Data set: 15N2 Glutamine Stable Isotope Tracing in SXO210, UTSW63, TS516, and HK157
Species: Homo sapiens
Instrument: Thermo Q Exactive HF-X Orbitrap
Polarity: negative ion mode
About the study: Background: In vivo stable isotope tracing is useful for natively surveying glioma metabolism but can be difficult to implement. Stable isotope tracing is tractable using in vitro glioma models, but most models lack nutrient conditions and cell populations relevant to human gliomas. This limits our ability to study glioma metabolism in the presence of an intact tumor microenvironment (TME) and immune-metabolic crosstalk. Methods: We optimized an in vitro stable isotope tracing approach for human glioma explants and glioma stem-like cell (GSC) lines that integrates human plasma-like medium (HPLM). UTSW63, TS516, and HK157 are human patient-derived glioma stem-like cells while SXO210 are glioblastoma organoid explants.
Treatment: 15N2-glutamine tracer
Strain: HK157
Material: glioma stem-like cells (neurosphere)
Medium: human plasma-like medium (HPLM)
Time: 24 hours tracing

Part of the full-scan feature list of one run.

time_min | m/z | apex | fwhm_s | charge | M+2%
8.15 | 273.086 | 4.3e4 | 9 | - | -
8.15 | 94.982 | 3.9e4 | 6 | - | -
8.15 | 228.984 | 3.9e4 | 43 | - | -
8.17 | 213.006 | 4.0e5 | 26 | 1 | -
8.17 | 635.143 | 2.5e5 | 7 | 1 | -
8.17 | 386.018 | 2.2e5 | 11 | - | -
8.17 | 664.119 | 1.9e5 | 10 | 1 | -
8.17 | 72.009 | 1.4e5 | 8 | - | -
8.17 | 285.986 | 1.4e5 | 6 | - | -
8.17 | 143.046 | 1.3e5 | 8 | - | -
8.17 | 186.038 | 1.2e5 | 7 | - | -
8.17 | 679.107 | 9.1e4 | 7 | - | -
8.17 | 381.989 | 7.4e4 | 7 | - | -
8.17 | 137.996 | 7.0e4 | 20 | - | -
8.17 | 177.034 | 6.6e4 | 5 | - | -
8.17 | 139.999 | 5.8e4 | 26 | - | -
8.17 | 140.072 | 4.6e4 | 20 | - | -
8.17 | 329.057 | 4.5e4 | 10 | - | -
8.17 | 164.994 | 4.2e4 | 16 | - | -
8.19 | 245.078 | 3.8e5 | 7 | - | -
8.19 | 401.992 | 2.0e5 | 11 | - | -
8.19 | 657.126 | 1.2e5 | 8 | - | -
8.19 | 695.081 | 1.1e5 | 8 | - | -
8.19 | 299.025 | 9.9e4 | 9 | - | -
8.19 | 417.965 | 7.4e4 | 9 | - | -
8.19 | 377.002 | 7.0e4 | 9 | - | -
8.19 | 210.065 | 5.7e4 | 6 | - | -
8.21 | 384.986 | 8.8e4 | 37 | - | -
8.21 | 351.094 | 7.4e4 | 7 | - | -
8.21 | 409.054 | 5.1e4 | 6 | - | -
8.23 | 497.094 | 3.4e5 | 7 | - | -
8.23 | 513.068 | 2.5e5 | 7 | - | -
8.23 | 519.076 | 2.1e5 | 7 | - | -
8.23 | 169.030 | 2.0e5 | 28 | - | -
8.23 | 231.024 | 1.7e5 | 11 | - | -
8.23 | 168.985 | 1.5e5 | 15 | - | -
8.23 | 320.011 | 1.4e5 | 10 | - | -
8.23 | 551.025 | 1.1e5 | 6 | - | -
8.23 | 257.935 | 4.9e4 | 8 | - | -
8.25 | 204.005 | 4.9e5 | 10 | - | -
8.25 | 535.050 | 2.7e5 | 7 | - | -
8.25 | 168.950 | 1.4e5 | 13 | - | -
8.25 | 343.124 | 1.4e5 | 6 | - | -
8.25 | 392.991 | 8.5e4 | 7 | - | -
8.25 | 432.978 | 7.1e4 | 7 | - | -
8.25 | 243.099 | 7.0e4 | 7 | - | -
8.25 | 110.940 | 4.6e4 | 39 | - | -
8.25 | 101.042 | 4.4e4 | 65 | - | -
8.25 | 77.630 | 4.0e4 | 26 | - | -
8.26 | 369.011 | 3.2e5 | 7 | - | -
8.26 | 544.055 | 2.9e5 | 6 | - | -
8.26 | 321.038 | 2.4e5 | 5 | - | -
8.26 | 129.019 | 1.9e5 | 9 | - | -
8.26 | 225.987 | 1.9e5 | 10 | - | -
8.26 | 560.029 | 1.7e5 | 6 | - | -
8.26 | 358.994 | 1.6e5 | 5 | - | -
8.26 | 291.084 | 1.5e5 | 8 | - | -
8.26 | 206.002 | 1.5e5 | 10 | - | -
8.26 | 153.998 | 1.3e5 | 6 | - | -
8.26 | 327.997 | 1.1e5 | 8 | - | -
8.26 | 224.843 | 1.1e5 | 16 | - | -
8.26 | 118.005 | 9.7e4 | 56 | - | -
8.26 | 406.967 | 8.7e4 | 6 | - | -
8.26 | 240.063 | 8.6e4 | 7 | - | -
8.26 | 380.976 | 8.2e4 | 6 | - | -
8.26 | 193.035 | 8.2e4 | 9 | - | -
8.26 | 365.002 | 7.2e4 | 6 | - | -
8.26 | 300.891 | 7.1e4 | 15 | - | -
8.26 | 138.020 | 6.9e4 | 22 | - | -
8.26 | 167.023 | 6.0e4 | 17 | - | -
8.26 | 245.971 | 5.6e4 | 6 | - | -
8.26 | 144.030 | 5.5e4 | 16 | - | -
8.26 | 89.026 | 4.8e4 | 39 | - | -
8.26 | 99.020 | 4.5e4 | 28 | - | -
8.26 | 187.061 | 4.4e4 | 16 | - | -
8.26 | 135.031 | 4.3e4 | 11 | - | -
8.28 | 390.993 | 5.4e5 | 8 | - | -
8.28 | 250.020 | 2.9e5 | 8 | - | -
8.28 | 228.049 | 2.7e5 | 8 | - | -
8.28 | 224.841 | 2.1e5 | 14 | - | -
8.28 | 100.040 | 1.7e5 | 7 | - | -
8.28 | 219.979 | 1.7e5 | 8 | - | -
8.28 | 582.011 | 1.5e5 | 6 | - | -
8.28 | 566.036 | 1.5e5 | 6 | - | -
8.28 | 528.080 | 1.4e5 | 6 | - | -
8.28 | 534.988 | 1.0e5 | 6 | - | -
8.28 | 488.163 | 9.9e4 | 6 | - | -
8.28 | 85.030 | 9.5e4 | 10 | - | -
8.28 | 244.023 | 8.6e4 | 5 | - | -
8.28 | 343.020 | 8.2e4 | 5 | - | -
8.28 | 261.966 | 7.1e4 | 6 | - | -
8.28 | 199.170 | 6.9e4 | 56 | - | -
8.28 | 159.066 | 6.7e4 | 25 | - | -
8.28 | 519.015 | 6.6e4 | 5 | - | -
8.28 | 361.980 | 6.5e4 | 6 | - | -
8.28 | 96.977 | 6.3e4 | 17 | - | -
8.28 | 164.979 | 6.0e4 | 23 | - | -
8.28 | 89.043 | 5.7e4 | 15 | - | -
8.28 | 129.032 | 5.7e4 | 18 | - | -
8.28 | 114.936 | 5.1e4 | 31 | - | -
